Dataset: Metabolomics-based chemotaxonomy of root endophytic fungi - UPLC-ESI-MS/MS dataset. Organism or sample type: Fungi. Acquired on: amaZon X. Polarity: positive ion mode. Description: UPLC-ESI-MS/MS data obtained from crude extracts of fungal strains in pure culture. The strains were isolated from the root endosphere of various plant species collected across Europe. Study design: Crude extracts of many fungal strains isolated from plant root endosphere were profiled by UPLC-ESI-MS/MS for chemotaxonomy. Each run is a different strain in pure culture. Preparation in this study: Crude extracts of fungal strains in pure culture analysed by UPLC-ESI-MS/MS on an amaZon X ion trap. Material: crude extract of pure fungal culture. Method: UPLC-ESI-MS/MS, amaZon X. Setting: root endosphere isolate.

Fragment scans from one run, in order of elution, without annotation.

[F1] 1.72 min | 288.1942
272.023 : 999; 271.007 : 844; 270.041 : 633; 269.084 : 377; 268.813 : 551; 268.060 : 471; 259.991 : 220; 259.241 : 468; 255.053 : 440; 251.053 : 268; 245.206 : 490; 243.076 : 239; 242.237 : 223; 242.082 : 260; 236.991 : 224; 231.116 : 393; 230.178 : 579; 228.136 : 558; 227.025 : 258; 223.053 : 286; 218.866 : 330; 212.990 : 255; 211.125 : 200; 210.270 : 283; 203.044 : 231; 199.983 : 233; 199.079 : 794; 192.084 : 423; 188.096 : 424; 187.053 : 365; 145.084 : 544; 135.928 : 260; 134.991 : 302; 122.990 : 607; 103.876 : 535; 102.109 : 210

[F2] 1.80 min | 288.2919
285.834 : 109; 271.084 : 444; 270.120 : 455; 269.041 : 999; 267.148 : 178; 259.085 : 295; 258.115 : 66; 255.084 : 164; 251.147 : 110; 245.866 : 135; 245.114 : 99; 243.152 : 100; 242.998 : 141; 235.084 : 322; 233.116 : 180; 231.928 : 320; 230.958 : 67; 228.065 : 452; 227.084 : 381; 214.905 : 334; 211.160 : 221; 201.020 : 82; 200.089 : 412; 199.022 : 150; 189.114 : 267; 188.053 : 98; 178.988 : 83; 172.012 : 117; 171.053 : 145; 165.145 : 88; 159.960 : 137; 155.863 : 61; 144.052 : 146; 140.116 : 348; 139.178 : 176; 133.985 : 290

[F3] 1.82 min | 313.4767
311.897 : 134; 296.993 : 256; 296.152 : 619; 295.037 : 514; 293.868 : 248; 280.054 : 204; 277.182 : 333; 271.053 : 193; 268.053 : 413; 267.045 : 404; 266.213 : 169; 262.053 : 145; 257.306 : 233; 257.145 : 999; 256.006 : 493; 254.051 : 140; 252.975 : 316; 252.085 : 235; 250.178 : 278; 246.866 : 223; 244.084 : 133; 240.990 : 137; 227.163 : 180; 221.116 : 320; 219.115 : 169; 197.091 : 207; 193.053 : 380; 187.991 : 205; 184.209 : 199; 173.054 : 160; 172.176 : 338; 145.116 : 569; 137.058 : 488; 123.074 : 463; 114.050 : 256; 109.068 : 693

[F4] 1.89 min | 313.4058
309.052 : 153; 296.961 : 545; 295.232 : 734; 295.059 : 409; 288.742 : 163; 287.762 : 218; 283.880 : 241; 282.053 : 170; 281.084 : 473; 277.803 : 164; 277.210 : 536; 275.710 : 364; 271.994 : 404; 267.140 : 999; 255.999 : 484; 254.116 : 221; 239.022 : 341; 234.803 : 216; 233.147 : 151; 229.153 : 314; 228.961 : 332; 213.053 : 370; 211.115 : 190; 201.086 : 309; 199.084 : 385; 185.084 : 167; 172.990 : 282; 172.146 : 292; 165.127 : 181; 152.147 : 194; 149.021 : 274; 145.116 : 244; 127.110 : 279; 124.839 : 282; 121.035 : 366; 106.991 : 332

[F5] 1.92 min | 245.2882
240.210 : 334; 230.084 : 106; 228.084 : 170; 227.090 : 974; 226.835 : 176; 226.152 : 601; 225.007 : 843; 218.146 : 207; 217.148 : 448; 216.866 : 106; 216.074 : 999; 215.052 : 989; 209.122 : 550; 203.146 : 79; 201.104 : 363; 200.199 : 131; 199.989 : 58; 199.066 : 463; 197.022 : 107; 183.084 : 79; 182.018 : 42; 177.116 : 190; 175.211 : 431; 175.022 : 106; 172.115 : 113; 170.955 : 26; 168.990 : 133; 161.075 : 110; 157.036 : 356; 155.085 : 207; 153.084 : 187; 149.022 : 200; 144.053 : 452; 135.017 : 262; 133.070 : 553; 119.966 : 243

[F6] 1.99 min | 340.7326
328.897 : 182; 327.956 : 367; 323.999 : 282; 322.991 : 186; 322.759 : 203; 322.219 : 585; 321.924 : 999; 321.141 : 463; 317.084 : 262; 313.118 : 214; 310.866 : 315; 303.115 : 182; 297.210 : 157; 294.990 : 217; 293.038 : 282; 281.149 : 166; 279.959 : 155; 278.874 : 346; 269.991 : 165; 267.147 : 340; 265.168 : 724; 264.786 : 483; 261.226 : 288; 248.772 : 309; 248.178 : 156; 247.159 : 421; 243.115 : 195; 241.241 : 251; 227.084 : 165; 204.959 : 443; 201.208 : 178; 190.084 : 229; 185.115 : 218; 155.053 : 244; 137.084 : 184; 135.053 : 268

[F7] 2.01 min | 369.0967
356.201 : 262; 354.277 : 327; 353.822 : 311; 351.227 : 999; 350.082 : 361; 349.427 : 162; 349.236 : 725; 348.912 : 154; 347.708 : 385; 346.058 : 248; 334.174 : 340; 333.011 : 337; 332.027 : 184; 331.156 : 173; 326.992 : 168; 325.984 : 283; 323.289 : 225; 321.248 : 302; 309.275 : 434; 308.865 : 157; 295.161 : 207; 294.099 : 199; 293.160 : 189; 273.147 : 154; 269.208 : 399; 263.102 : 245; 262.834 : 196; 245.153 : 153; 243.238 : 182; 232.071 : 262; 229.083 : 224; 203.084 : 211; 201.114 : 241; 174.053 : 166; 170.958 : 190; 147.122 : 231

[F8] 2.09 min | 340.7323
337.401 : 210; 337.115 : 172; 326.927 : 414; 325.023 : 258; 324.213 : 266; 323.301 : 999; 322.886 : 398; 322.258 : 376; 322.063 : 601; 321.088 : 453; 303.116 : 188; 299.305 : 180; 295.987 : 511; 295.132 : 299; 293.772 : 187; 292.892 : 209; 283.029 : 330; 279.898 : 432; 279.272 : 372; 266.158 : 202; 266.021 : 351; 265.130 : 188; 260.085 : 320; 249.134 : 166; 247.194 : 345; 243.117 : 321; 238.273 : 174; 227.244 : 336; 214.897 : 342; 205.065 : 318; 203.163 : 280; 191.116 : 245; 185.148 : 244; 173.057 : 253; 135.079 : 349; 101.057 : 309

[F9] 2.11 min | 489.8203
472.119 : 736; 471.789 : 370; 471.559 : 334; 471.350 : 495; 471.112 : 999; 470.230 : 270; 469.959 : 670; 468.318 : 794; 467.722 : 296; 466.806 : 374; 466.334 : 568; 462.922 : 366; 459.981 : 505; 456.303 : 266; 453.405 : 307; 452.928 : 435; 444.210 : 358; 437.045 : 552; 431.020 : 487; 430.060 : 793; 427.972 : 420; 425.833 : 339; 424.118 : 255; 419.960 : 274; 411.071 : 336; 398.210 : 364; 394.138 : 956; 387.053 : 263; 332.052 : 615; 328.982 : 338; 294.897 : 327; 255.084 : 508; 240.243 : 325; 226.065 : 474; 203.053 : 272; 167.147 : 266

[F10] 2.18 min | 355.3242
343.369 : 365; 341.014 : 209; 339.182 : 461; 338.936 : 379; 338.740 : 265; 338.150 : 267; 337.313 : 143; 337.077 : 350; 336.150 : 999; 330.022 : 131; 325.803 : 165; 324.960 : 205; 318.928 : 175; 313.241 : 183; 310.117 : 164; 308.103 : 223; 297.991 : 178; 296.238 : 220; 295.223 : 139; 294.803 : 154; 292.804 : 176; 287.898 : 138; 282.213 : 133; 280.029 : 185; 279.152 : 200; 258.834 : 154; 249.178 : 144; 245.147 : 161; 240.897 : 136; 233.022 : 142; 217.959 : 139; 216.993 : 213; 195.147 : 124; 185.022 : 139; 165.147 : 238; 148.146 : 122

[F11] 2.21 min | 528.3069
518.423 : 326; 517.741 : 630; 515.434 : 267; 512.183 : 430; 511.675 : 357; 510.837 : 376; 510.112 : 346; 502.984 : 439; 500.378 : 398; 491.972 : 335; 491.460 : 469; 489.897 : 281; 488.397 : 389; 486.272 : 430; 484.828 : 395; 469.945 : 321; 468.115 : 311; 467.018 : 621; 466.125 : 404; 454.005 : 275; 448.430 : 293; 442.094 : 284; 439.897 : 421; 429.772 : 451; 398.022 : 285; 392.243 : 311; 347.959 : 306; 339.085 : 391; 338.087 : 309; 336.134 : 663; 335.055 : 970; 334.108 : 999; 332.112 : 462; 305.959 : 266; 281.834 : 388; 278.959 : 285

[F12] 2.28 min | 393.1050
377.357 : 75; 377.215 : 233; 376.068 : 96; 375.201 : 119; 373.108 : 239; 372.321 : 75; 371.962 : 144; 371.296 : 73; 370.928 : 80; 368.334 : 94; 365.306 : 92; 361.303 : 116; 359.334 : 93; 354.116 : 96; 352.129 : 221; 349.035 : 106; 337.265 : 98; 335.208 : 169; 333.061 : 119; 281.229 : 240; 279.011 : 295; 271.209 : 77; 269.161 : 231; 268.094 : 999; 267.140 : 158; 265.121 : 165; 261.130 : 80; 260.159 : 152; 251.193 : 133; 239.148 : 103; 227.205 : 93; 211.116 : 136; 199.044 : 193; 186.115 : 80; 166.975 : 77; 149.086 : 324

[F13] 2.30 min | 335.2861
324.084 : 437; 322.022 : 263; 321.164 : 312; 318.897 : 315; 317.375 : 248; 317.122 : 999; 316.908 : 645; 316.175 : 316; 315.896 : 508; 312.890 : 261; 311.999 : 363; 297.991 : 496; 294.052 : 300; 293.812 : 490; 292.109 : 551; 279.993 : 316; 278.929 : 283; 277.805 : 614; 275.204 : 424; 271.170 : 395; 266.107 : 324; 265.299 : 480; 256.020 : 376; 255.053 : 380; 250.983 : 610; 238.191 : 592; 233.110 : 346; 228.928 : 377; 224.082 : 841; 201.834 : 250; 196.029 : 637; 189.892 : 270; 188.064 : 663; 165.083 : 409; 135.023 : 463; 100.081 : 307

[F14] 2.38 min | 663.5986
655.272 : 38; 648.789 : 66; 647.322 : 39; 645.943 : 92; 644.198 : 65; 641.940 : 41; 639.866 : 37; 627.053 : 103; 615.898 : 56; 612.898 : 48; 608.342 : 260; 607.544 : 53; 607.287 : 999; 599.130 : 62; 598.086 : 58; 564.553 : 53; 553.742 : 40; 553.343 : 105; 552.715 : 58; 552.307 : 291; 551.453 : 100; 551.248 : 563; 525.920 : 62; 507.366 : 40; 501.410 : 50; 497.229 : 55; 496.229 : 138; 495.259 : 190; 482.178 : 48; 480.523 : 116; 461.928 : 64; 386.928 : 76; 334.210 : 43; 333.079 : 65; 302.928 : 48; 235.053 : 38

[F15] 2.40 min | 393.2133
380.303 : 101; 379.334 : 68; 377.271 : 155; 376.205 : 320; 375.369 : 159; 374.102 : 131; 371.844 : 187; 370.772 : 133; 358.803 : 92; 352.034 : 77; 351.091 : 132; 335.247 : 249; 334.173 : 101; 333.186 : 69; 331.835 : 88; 291.147 : 69; 288.262 : 66; 285.928 : 81; 285.147 : 150; 283.129 : 139; 269.183 : 716; 268.071 : 999; 267.112 : 308; 263.129 : 137; 254.084 : 125; 251.208 : 211; 249.178 : 156; 218.959 : 76; 214.157 : 74; 213.017 : 136; 211.111 : 291; 199.084 : 241; 198.030 : 93; 195.145 : 102; 166.847 : 141; 149.052 : 324

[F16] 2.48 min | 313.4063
297.163 : 999; 296.370 : 171; 296.217 : 114; 295.111 : 535; 293.982 : 241; 293.715 : 122; 285.990 : 224; 284.834 : 127; 279.116 : 206; 276.180 : 171; 271.172 : 212; 270.959 : 448; 267.174 : 148; 258.272 : 232; 257.302 : 160; 256.084 : 184; 251.178 : 241; 243.277 : 155; 242.991 : 150; 241.209 : 281; 240.116 : 114; 239.147 : 107; 235.240 : 151; 227.249 : 178; 217.084 : 312; 215.118 : 107; 211.147 : 160; 199.834 : 230; 187.016 : 135; 159.084 : 392; 157.178 : 148; 145.084 : 267; 137.085 : 187; 133.022 : 279; 123.102 : 445; 107.115 : 419

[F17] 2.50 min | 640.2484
630.522 : 449; 629.741 : 399; 626.897 : 273; 623.329 : 548; 622.883 : 686; 622.649 : 320; 620.578 : 269; 616.366 : 317; 613.022 : 413; 611.740 : 292; 603.880 : 435; 603.513 : 451; 602.962 : 602; 593.949 : 626; 593.586 : 289; 592.693 : 533; 584.147 : 283; 581.042 : 337; 580.082 : 300; 568.709 : 344; 567.210 : 383; 556.241 : 268; 543.176 : 515; 542.365 : 341; 533.866 : 274; 512.985 : 780; 498.086 : 318; 480.020 : 331; 441.275 : 342; 398.085 : 402; 313.803 : 328; 276.054 : 365; 240.012 : 372; 228.991 : 261; 214.090 : 258; 196.135 : 999

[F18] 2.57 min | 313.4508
311.241 : 204; 299.870 : 574; 297.109 : 647; 296.278 : 724; 296.021 : 296; 295.197 : 765; 294.053 : 526; 293.678 : 504; 290.741 : 220; 283.960 : 198; 281.865 : 187; 279.209 : 535; 277.991 : 607; 277.083 : 185; 267.067 : 300; 257.118 : 771; 255.171 : 999; 251.031 : 701; 239.142 : 244; 230.953 : 181; 207.053 : 216; 204.241 : 148; 199.147 : 149; 183.803 : 201; 181.178 : 273; 178.022 : 216; 168.991 : 212; 167.026 : 458; 165.209 : 164; 163.115 : 144; 145.111 : 338; 125.077 : 190; 123.121 : 185; 121.147 : 251; 113.038 : 415; 109.014 : 424

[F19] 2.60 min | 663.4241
647.392 : 65; 646.137 : 46; 645.999 : 72; 645.560 : 59; 640.256 : 48; 634.094 : 93; 629.963 : 86; 626.990 : 44; 618.108 : 44; 617.710 : 58; 616.988 : 51; 610.143 : 54; 608.464 : 55; 608.249 : 74; 608.045 : 70; 607.606 : 64; 607.299 : 999; 605.865 : 40; 604.835 : 51; 602.553 : 54; 598.984 : 69; 571.153 : 43; 570.928 : 43; 568.241 : 52; 552.509 : 53; 552.247 : 245; 551.268 : 770; 546.338 : 41; 500.397 : 40; 497.234 : 55; 496.275 : 272; 495.282 : 289; 491.053 : 55; 478.023 : 41; 457.928 : 49; 373.022 : 44

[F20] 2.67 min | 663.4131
660.991 : 78; 653.085 : 77; 649.554 : 78; 648.394 : 111; 647.341 : 111; 646.167 : 119; 645.013 : 165; 644.722 : 109; 630.030 : 69; 626.843 : 72; 623.553 : 136; 618.006 : 111; 617.612 : 72; 616.680 : 96; 615.866 : 168; 608.291 : 458; 607.499 : 147; 607.274 : 969; 603.785 : 105; 602.084 : 123; 598.001 : 91; 552.263 : 463; 551.273 : 999; 503.180 : 94; 499.469 : 109; 496.237 : 167; 496.047 : 128; 495.203 : 359; 489.180 : 90; 488.760 : 79; 463.209 : 129; 405.836 : 82; 338.202 : 91; 336.168 : 170; 331.192 : 69; 329.835 : 113

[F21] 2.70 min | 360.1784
357.866 : 48; 349.990 : 24; 344.839 : 35; 344.702 : 51; 343.337 : 52; 343.082 : 25; 342.342 : 202; 342.053 : 158; 341.230 : 999; 340.755 : 84; 340.158 : 58; 339.214 : 31; 338.866 : 30; 336.303 : 33; 330.137 : 289; 325.959 : 44; 323.932 : 31; 318.334 : 37; 312.932 : 24; 312.016 : 64; 299.224 : 35; 298.083 : 174; 291.709 : 44; 283.084 : 87; 280.047 : 25; 274.990 : 30; 267.116 : 26; 266.210 : 27; 262.959 : 41; 262.067 : 72; 246.147 : 27; 232.116 : 41; 217.835 : 37; 209.053 : 43; 194.959 : 70; 163.115 : 41

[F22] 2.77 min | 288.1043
274.147 : 309; 273.022 : 371; 271.990 : 173; 271.198 : 183; 270.852 : 471; 270.116 : 577; 269.213 : 599; 268.991 : 332; 268.022 : 197; 266.707 : 54; 259.147 : 270; 256.025 : 94; 250.991 : 521; 245.081 : 106; 243.049 : 854; 242.178 : 407; 240.053 : 322; 230.178 : 71; 229.178 : 113; 228.053 : 359; 227.106 : 290; 218.990 : 163; 213.134 : 447; 211.021 : 999; 210.201 : 495; 202.137 : 261; 185.897 : 322; 177.083 : 82; 175.052 : 100; 172.082 : 75; 171.147 : 536; 139.865 : 86; 137.142 : 160; 117.022 : 130; 103.986 : 56; 100.083 : 98

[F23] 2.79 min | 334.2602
329.241 : 248; 317.214 : 459; 317.012 : 814; 316.195 : 197; 315.928 : 564; 315.272 : 289; 315.038 : 843; 314.293 : 999; 313.959 : 195; 310.897 : 205; 303.146 : 300; 294.079 : 246; 292.039 : 336; 291.116 : 343; 289.242 : 222; 279.201 : 402; 278.865 : 215; 276.002 : 593; 272.117 : 185; 270.053 : 191; 265.113 : 313; 260.054 : 192; 257.772 : 201; 249.085 : 234; 245.991 : 391; 233.959 : 242; 226.067 : 276; 223.983 : 360; 210.079 : 347; 200.942 : 276; 191.897 : 390; 190.147 : 218; 188.880 : 229; 165.116 : 323; 144.928 : 673; 113.928 : 186

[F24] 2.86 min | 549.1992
532.998 : 61; 532.168 : 22; 531.999 : 147; 531.016 : 373; 530.029 : 103; 528.978 : 20; 523.040 : 24; 521.958 : 34; 521.025 : 173; 519.986 : 89; 519.078 : 40; 513.995 : 22; 512.977 : 23; 506.943 : 26; 506.081 : 58; 504.991 : 54; 504.004 : 43; 503.128 : 23; 502.964 : 58; 488.032 : 28; 478.986 : 30; 478.016 : 37; 474.997 : 33; 474.114 : 22; 452.030 : 43; 451.073 : 21; 441.054 : 40; 440.054 : 222; 439.059 : 999; 438.059 : 434; 437.084 : 41; 420.038 : 33; 412.953 : 29; 412.000 : 25; 411.007 : 64; 319.981 : 30

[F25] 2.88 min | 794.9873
632.706 : 34; 569.641 : 22; 568.628 : 20; 548.979 : 165; 548.500 : 20; 548.004 : 999; 546.991 : 32; 546.043 : 68; 531.019 : 65; 530.019 : 224; 520.018 : 69; 504.962 : 23; 502.085 : 87; 492.013 : 22; 487.083 : 26; 479.035 : 20; 478.002 : 36; 474.056 : 27; 451.021 : 33; 438.059 : 26

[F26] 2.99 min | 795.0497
632.737 : 22; 572.233 : 22; 570.477 : 21; 570.189 : 30; 569.105 : 21; 568.604 : 35; 568.191 : 32; 567.587 : 29; 567.336 : 24; 548.994 : 217; 548.324 : 24; 548.001 : 999; 547.029 : 30; 545.998 : 88; 531.016 : 96; 530.027 : 208; 521.040 : 28; 519.978 : 96; 505.067 : 44; 502.994 : 30; 502.003 : 110; 492.029 : 30; 491.016 : 25; 488.128 : 24; 479.048 : 40; 477.922 : 44; 474.967 : 20

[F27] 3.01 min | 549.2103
532.981 : 38; 531.951 : 190; 531.000 : 386; 530.015 : 44; 522.089 : 40; 521.072 : 171; 520.015 : 62; 512.953 : 20; 507.971 : 20; 506.005 : 69; 505.038 : 81; 503.005 : 47; 494.953 : 23; 489.042 : 22; 487.997 : 23; 477.937 : 35; 476.169 : 45; 475.092 : 21; 452.069 : 62; 441.048 : 63; 440.021 : 200; 439.020 : 999; 438.001 : 399; 420.008 : 34; 413.002 : 61; 411.935 : 26; 410.987 : 48; 410.008 : 22; 392.073 : 31; 321.976 : 26; 303.997 : 21; 303.000 : 54; 301.935 : 30

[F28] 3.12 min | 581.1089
579.076 : 22; 564.197 : 36; 563.976 : 30; 563.082 : 56; 562.799 : 43; 562.078 : 50; 561.084 : 22; 548.985 : 70; 547.916 : 24; 545.957 : 59; 545.057 : 24; 534.038 : 21; 528.018 : 23; 513.093 : 22; 494.879 : 28; 490.055 : 23; 466.928 : 21; 432.209 : 24; 395.991 : 25; 385.302 : 26; 350.710 : 24; 341.168 : 21; 336.120 : 20; 335.130 : 346; 334.216 : 25; 334.042 : 41; 333.164 : 100; 313.379 : 22; 303.040 : 106; 302.020 : 999; 283.116 : 32; 272.033 : 78

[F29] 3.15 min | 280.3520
263.115 : 81; 262.086 : 172; 261.168 : 96; 249.027 : 124; 248.000 : 278; 245.176 : 72; 243.051 : 80; 231.040 : 121; 221.057 : 129; 220.104 : 172; 209.058 : 120; 208.022 : 999; 206.053 : 62; 205.073 : 554; 204.012 : 101; 203.036 : 79; 201.994 : 526; 192.005 : 123; 190.980 : 112; 188.058 : 99; 187.045 : 681; 186.098 : 164; 179.001 : 318; 178.080 : 203; 177.001 : 458; 176.037 : 246; 174.057 : 130; 163.060 : 117; 161.049 : 280; 159.056 : 220; 151.087 : 124; 148.943 : 60; 145.021 : 98; 141.037 : 97; 135.123 : 112; 131.060 : 77

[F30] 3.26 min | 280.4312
263.085 : 152; 262.050 : 172; 260.966 : 205; 247.978 : 114; 245.118 : 103; 243.103 : 97; 234.041 : 73; 230.042 : 62; 220.067 : 159; 215.098 : 57; 208.066 : 999; 205.054 : 544; 204.022 : 59; 202.096 : 294; 191.887 : 66; 189.080 : 83; 188.130 : 93; 187.078 : 393; 186.066 : 106; 181.007 : 78; 180.037 : 278; 179.093 : 168; 178.008 : 160; 177.028 : 594; 176.026 : 158; 175.035 : 70; 164.838 : 62; 162.993 : 136; 161.011 : 225; 160.049 : 83; 159.120 : 206; 151.012 : 74; 137.071 : 60; 135.028 : 143; 133.072 : 82; 131.088 : 101

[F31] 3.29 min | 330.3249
322.366 : 63; 313.323 : 353; 313.110 : 774; 312.067 : 999; 311.115 : 268; 310.210 : 40; 306.678 : 42; 297.162 : 81; 295.958 : 75; 295.091 : 56; 294.835 : 74; 292.959 : 163; 285.992 : 186; 277.085 : 46; 273.014 : 53; 272.022 : 97; 270.994 : 58; 268.959 : 50; 268.161 : 197; 266.057 : 62; 259.094 : 64; 258.075 : 97; 257.209 : 39; 241.897 : 44; 237.213 : 73; 237.041 : 48; 236.116 : 36; 232.110 : 237; 221.061 : 34; 220.834 : 40; 217.099 : 73; 205.960 : 36; 199.139 : 72; 188.928 : 44; 186.974 : 82; 117.866 : 44

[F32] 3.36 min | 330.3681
313.138 : 999; 312.133 : 389; 311.117 : 153; 310.937 : 143; 301.976 : 71; 298.991 : 116; 298.004 : 77; 293.059 : 115; 287.184 : 55; 286.881 : 84; 285.905 : 54; 285.036 : 75; 271.077 : 75; 269.035 : 79; 268.053 : 67; 266.897 : 45; 265.133 : 122; 259.178 : 43; 253.775 : 112; 253.022 : 47; 252.045 : 60; 242.981 : 50; 239.089 : 63; 233.866 : 45; 232.056 : 168; 225.116 : 47; 200.991 : 102; 191.113 : 46; 186.995 : 146; 177.997 : 53; 177.803 : 65; 169.147 : 59; 163.084 : 46; 138.991 : 45; 135.082 : 80; 109.115 : 42

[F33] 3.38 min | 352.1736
344.023 : 46; 335.067 : 242; 334.055 : 636; 333.258 : 87; 333.041 : 145; 332.167 : 187; 331.211 : 59; 320.886 : 84; 316.079 : 52; 315.112 : 59; 310.044 : 53; 305.114 : 93; 293.062 : 77; 286.128 : 83; 278.918 : 80; 272.061 : 69; 262.159 : 135; 260.149 : 48; 254.978 : 57; 249.019 : 107; 248.010 : 999; 244.865 : 41; 224.033 : 244; 221.053 : 52; 220.127 : 73; 208.053 : 242; 205.023 : 186; 203.170 : 52; 201.967 : 103; 189.062 : 396; 186.991 : 71; 186.118 : 81; 177.980 : 54; 161.118 : 50; 147.023 : 70; 105.133 : 63

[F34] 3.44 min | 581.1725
335.114 : 53; 333.148 : 24; 303.029 : 90; 302.020 : 999; 273.022 : 31; 272.046 : 234; 271.073 : 53; 269.985 : 63; 254.061 : 102; 229.001 : 21; 228.011 : 31

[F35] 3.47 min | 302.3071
285.187 : 27; 285.004 : 50; 284.104 : 125; 283.106 : 293; 277.866 : 32; 273.063 : 94; 272.021 : 999; 271.134 : 85; 270.977 : 410; 270.003 : 162; 269.021 : 40; 261.116 : 39; 257.131 : 60; 255.040 : 39; 254.018 : 73; 252.991 : 39; 250.303 : 51; 241.991 : 23; 228.012 : 74; 226.963 : 31; 215.020 : 38; 214.171 : 27; 209.084 : 24; 199.023 : 33; 125.131 : 27; 122.997 : 41

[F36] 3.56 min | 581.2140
571.787 : 69; 569.711 : 38; 565.018 : 43; 564.223 : 50; 563.976 : 57; 563.801 : 97; 563.059 : 105; 562.121 : 149; 558.930 : 42; 555.131 : 40; 554.147 : 74; 549.076 : 51; 546.300 : 55; 545.035 : 41; 544.213 : 79; 535.041 : 38; 532.248 : 50; 521.255 : 43; 516.704 : 50; 510.028 : 60; 488.959 : 51; 458.211 : 44; 373.845 : 80; 347.844 : 41; 335.175 : 95; 332.148 : 39; 321.803 : 38; 311.116 : 38; 302.998 : 67; 301.997 : 999; 296.994 : 63; 273.039 : 57; 272.010 : 403; 271.001 : 85; 253.998 : 106; 198.948 : 116

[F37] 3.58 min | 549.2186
539.318 : 233; 533.193 : 915; 532.656 : 306; 532.123 : 352; 531.886 : 593; 531.510 : 254; 531.251 : 274; 531.019 : 999; 530.114 : 670; 529.936 : 430; 529.643 : 429; 523.616 : 201; 520.282 : 211; 514.072 : 282; 513.241 : 367; 512.840 : 317; 512.243 : 260; 510.772 : 254; 509.956 : 468; 509.500 : 331; 507.339 : 270; 507.153 : 299; 498.237 : 297; 490.049 : 348; 488.972 : 402; 487.986 : 474; 483.249 : 266; 475.303 : 291; 472.066 : 191; 462.022 : 203; 445.026 : 387; 439.960 : 193; 438.965 : 509; 358.147 : 226; 318.083 : 294; 310.025 : 200

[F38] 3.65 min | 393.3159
376.054 : 51; 375.086 : 360; 362.055 : 59; 361.062 : 259; 343.048 : 76; 333.135 : 69; 301.062 : 157; 300.071 : 999; 269.069 : 32; 268.150 : 59; 246.071 : 24; 230.049 : 21; 217.055 : 44; 216.037 : 290

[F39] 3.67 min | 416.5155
401.158 : 999; 399.971 : 41; 399.168 : 62; 398.109 : 103; 397.222 : 146; 388.123 : 26; 386.927 : 27; 386.162 : 36; 383.090 : 28; 382.183 : 72; 379.119 : 23; 371.963 : 31; 369.292 : 39; 357.257 : 35; 356.232 : 21; 356.096 : 175; 355.082 : 31; 346.003 : 22; 339.112 : 52; 338.053 : 71; 333.151 : 25; 325.151 : 23; 324.241 : 21; 313.199 : 24; 310.133 : 32; 302.111 : 24; 288.158 : 33; 287.207 : 21; 271.048 : 155; 253.043 : 34; 239.972 : 26; 227.053 : 23; 225.116 : 23; 207.031 : 26; 169.013 : 27; 168.098 : 23

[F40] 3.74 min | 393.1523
391.394 : 131; 377.283 : 159; 376.195 : 258; 375.975 : 109; 375.311 : 154; 375.152 : 191; 374.961 : 290; 374.157 : 376; 373.952 : 245; 373.323 : 109; 373.047 : 112; 370.298 : 166; 361.060 : 504; 358.114 : 112; 354.993 : 153; 347.272 : 134; 343.010 : 116; 335.067 : 146; 333.160 : 135; 331.160 : 226; 328.823 : 119; 323.147 : 149; 313.204 : 109; 300.057 : 999; 280.277 : 124; 280.009 : 121; 274.083 : 149; 269.114 : 272; 268.099 : 862; 267.199 : 147; 217.035 : 195; 216.047 : 501; 166.937 : 112; 159.064 : 113; 148.924 : 313; 113.149 : 109
